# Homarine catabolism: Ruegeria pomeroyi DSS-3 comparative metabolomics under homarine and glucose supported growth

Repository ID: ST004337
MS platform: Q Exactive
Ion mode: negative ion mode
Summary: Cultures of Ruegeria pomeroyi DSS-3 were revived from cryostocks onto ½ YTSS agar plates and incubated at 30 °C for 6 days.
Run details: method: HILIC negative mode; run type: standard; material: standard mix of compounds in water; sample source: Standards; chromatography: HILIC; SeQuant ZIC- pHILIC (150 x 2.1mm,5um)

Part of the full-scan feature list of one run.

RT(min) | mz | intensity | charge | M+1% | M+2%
7.87 | 61.0260 | 4.3e4 | - | - | -
7.88 | 111.0552 | 1.6e5 | - | - | -
7.88 | 214.0812 | 1.1e5 | - | - | -
7.88 | 84.0191 | 5.0e4 | - | - | -
7.88 | 183.0669 | 4.1e4 | - | - | -
7.88 | 294.8884 | 3.6e4 | - | - | -
7.88 | 135.9700 | 3.2e4 | - | - | -
7.90 | 136.9357 | 5.5e4 | - | - | -
7.90 | 117.0545 | 3.4e4 | - | - | -
7.91 | 80.0105 | 7.2e4 | - | - | -
7.93 | 155.9460 | 1.7e5 | - | - | -
7.93 | 128.0091 | 4.0e4 | - | - | -
7.93 | 85.0395 | 3.6e4 | - | - | -
7.93 | 79.9561 | 3.2e4 | - | - | -
7.95 | 117.9275 | 1.3e5 | - | - | -
7.95 | 116.5484 | 6.2e4 | - | - | -
7.95 | 311.1688 | 4.8e4 | - | - | -
7.95 | 118.9257 | 4.3e4 | - | - | -
7.96 | 158.0463 | 3.3e4 | - | - | -
7.98 | 187.0612 | 6.2e4 | - | - | -
7.98 | 294.8883 | 4.0e4 | - | - | -
7.98 | 123.9637 | 3.9e4 | - | - | -
7.98 | 287.0772 | 3.7e4 | - | - | -
7.99 | 116.0467 | 3.2e5 | - | - | -
7.99 | 113.0345 | 5.7e4 | - | - | -
7.99 | 293.8911 | 5.2e4 | - | - | -
7.99 | 201.0774 | 5.1e4 | - | - | -
7.99 | 161.0824 | 4.4e4 | - | - | -
7.99 | 226.8675 | 3.6e4 | - | - | -
8.01 | 122.0348 | 1.8e5 | - | - | -
8.01 | 312.8989 | 9.4e4 | - | - | -
8.01 | 160.0508 | 6.7e4 | - | - | -
8.02 | 123.0188 | 6.4e4 | - | - | -
8.02 | 125.8989 | 3.1e4 | - | - | -
8.04 | 123.9009 | 7.9e4 | - | - | -
8.04 | 152.0344 | 5.8e4 | - | - | -
8.04 | 115.0025 | 4.2e4 | - | - | -
8.06 | 207.0882 | 3.8e5 | - | - | -
8.06 | 285.1092 | 3.6e5 | - | - | -
8.06 | 100.0392 | 3.4e5 | - | - | -
